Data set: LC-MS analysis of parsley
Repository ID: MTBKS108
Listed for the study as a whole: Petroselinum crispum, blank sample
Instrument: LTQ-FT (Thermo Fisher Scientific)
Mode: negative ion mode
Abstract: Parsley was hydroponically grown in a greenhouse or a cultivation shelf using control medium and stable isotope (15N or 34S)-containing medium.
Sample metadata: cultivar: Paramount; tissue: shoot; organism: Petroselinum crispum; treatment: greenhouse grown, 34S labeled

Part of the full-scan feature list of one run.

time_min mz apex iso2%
45.81 1175.336 5.0e4 -
45.81 176.252 2.9e4 -
45.81 480.453 2.7e4 -
45.81 469.148 2.5e4 -
45.81 1085.339 2.1e4 -
45.81 407.136 1.8e4 -
45.81 931.288 1.7e4 -
45.85 829.279 7.8e4 14
45.85 1409.427 6.6e4 -
45.85 581.615 5.8e4 -
45.85 526.224 4.9e4 -
45.85 933.362 4.8e4 -
45.85 650.038 4.6e4 -
45.85 1381.288 3.5e4 -
45.85 1105.044 3.0e4 -
45.85 413.098 2.9e4 -
45.85 815.254 2.9e4 -
45.85 819.257 2.7e4 -
45.85 1133.413 2.6e4 -
45.85 1229.288 2.6e4 -
45.85 757.212 2.1e4 -
45.85 761.216 1.8e4 -
45.88 1445.389 1.0e5 -
45.88 887.321 1.0e5 -
45.88 1387.348 6.0e4 -
45.88 613.927 4.4e4 -
45.88 690.665 4.4e4 -
45.88 480.466 3.9e4 -
45.88 875.320 3.8e4 -
45.88 552.535 3.5e4 -
45.88 736.707 3.4e4 -
45.88 973.395 2.6e4 -
45.88 663.268 2.3e4 -
45.88 920.875 2.2e4 -
45.88 502.306 2.1e4 -
45.88 817.261 2.1e4 -
45.92 581.604 6.0e4 -
45.92 526.214 5.8e4 -
45.92 650.027 5.1e4 -
45.92 1315.862 4.7e4 -
